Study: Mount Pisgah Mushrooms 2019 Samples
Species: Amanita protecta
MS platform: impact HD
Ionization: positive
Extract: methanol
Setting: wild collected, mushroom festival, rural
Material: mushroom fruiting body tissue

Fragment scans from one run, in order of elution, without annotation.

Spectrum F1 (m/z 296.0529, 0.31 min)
m=104.0781 i=100 / m=161.9723 i=34 / m=86.0647 i=27 / m=236.9766 i=21 / m=230.1223 i=14 / m=296.0545 i=10 / m=105.0805 i=7 / m=258.1191 i=6 / m=117.9785 i=6 / m=112.8670 i=6 /
m=163.9708 i=5 / m=212.1086 i=4 / m=116.0417 i=3 / m=120.0545 i=3

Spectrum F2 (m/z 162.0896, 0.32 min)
m=162.0896 i=100 / m=102.0618 i=88 / m=103.0097 i=64 / m=84.9968 i=46 / m=60.0453 i=4 / m=104.0104 i=3 / m=101.0305 i=3

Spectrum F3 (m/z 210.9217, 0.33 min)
m=136.0505 i=100 / m=108.0520 i=19 / m=121.0490 i=15 / m=138.0656 i=15 / m=165.0820 i=14 / m=135.0654 i=12 / m=137.0527 i=11 / m=149.0831 i=10 / m=167.0953 i=9 / m=193.1145 i=9 /
m=153.0780 i=9 / m=91.0249 i=8 / m=135.0289 i=8 / m=108.0160 i=7

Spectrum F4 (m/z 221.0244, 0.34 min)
m=104.0784 i=100 / m=87.0126 i=57 / m=86.0288 i=54 / m=110.0684 i=37 / m=148.0598 i=33 / m=188.0716 i=28 / m=104.0420 i=28 / m=87.9902 i=25 / m=130.0403 i=24 / m=158.0376 i=19 /
m=144.0410 i=16 / m=118.0591 i=16 / m=95.0286 i=16 / m=132.0183 i=16

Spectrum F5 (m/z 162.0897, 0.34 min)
m=162.0895 i=100 / m=102.0616 i=77 / m=103.0096 i=67 / m=84.9971 i=56 / m=120.0533 i=6 / m=81.9965 i=6 / m=84.0143 i=5 / m=70.0319 i=4 / m=98.0308 i=4 / m=104.0153 i=4 /
m=103.0656 i=4 / m=160.1111 i=3 / m=128.0082 i=3 / m=144.0414 i=3

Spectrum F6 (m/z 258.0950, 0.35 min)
m=124.0128 i=100 / m=124.9733 i=38 / m=104.0780 i=26 / m=184.0529 i=21 / m=86.0651 i=11 / m=125.0161 i=7 / m=166.0412 i=5 / m=98.9544 i=5

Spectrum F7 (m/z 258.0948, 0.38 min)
m=124.0126 i=100 / m=124.9733 i=36 / m=104.0783 i=23 / m=84.0488 i=20 / m=184.0531 i=18 / m=86.0650 i=10 / m=112.0227 i=10 / m=142.0606 i=6 / m=98.9547 i=6 / m=125.0161 i=5 /
m=149.0476 i=4 / m=130.0236 i=4 / m=166.0402 i=4 / m=240.1416 i=4

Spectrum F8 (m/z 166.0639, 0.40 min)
m=120.0537 i=100 / m=103.0250 i=73 / m=109.0475 i=19 / m=121.0568 i=8 / m=91.0235 i=7 / m=93.0393 i=6 / m=77.0057 i=6 / m=105.0159 i=5 / m=104.0289 i=4 / m=95.0190 i=4 /
m=151.0628 i=4 / m=79.0216 i=3

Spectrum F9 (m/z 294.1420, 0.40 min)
m=230.1216 i=100 / m=258.1186 i=36 / m=212.1096 i=30 / m=276.1302 i=24 / m=161.0458 i=19 / m=86.0650 i=13 / m=128.0802 i=11 / m=231.1249 i=11 / m=120.0538 i=9 / m=132.0764 i=9 /
m=143.0332 i=9 / m=112.0112 i=8 / m=98.0665 i=7 / m=88.0081 i=7

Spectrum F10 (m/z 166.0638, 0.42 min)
m=120.0536 i=100 / m=103.0249 i=71 / m=109.0475 i=23 / m=91.0237 i=7 / m=93.0393 i=7 / m=121.0565 i=6 / m=77.0056 i=6 / m=105.0158 i=5 / m=79.0217 i=4 / m=104.0288 i=4 /
m=151.0624 i=3 / m=95.0194 i=3

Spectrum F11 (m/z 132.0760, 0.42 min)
m=86.0652 i=100 / m=69.0355 i=27 / m=105.0163 i=11 / m=87.0687 i=11 / m=130.0372 i=9 / m=117.0278 i=8 / m=70.0304 i=6 / m=103.0238 i=4 / m=77.0070 i=4 / m=102.0160 i=4 /
m=95.0135 i=4

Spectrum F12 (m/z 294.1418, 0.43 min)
m=230.1217 i=100 / m=258.1184 i=35 / m=212.1098 i=32 / m=276.1300 i=22 / m=161.0457 i=19 / m=120.0535 i=16 / m=86.0649 i=14 / m=231.1255 i=12 / m=128.0808 i=11 / m=143.0334 i=10 /
m=132.0761 i=9 / m=112.0109 i=9 / m=127.0126 i=8 / m=98.0666 i=7
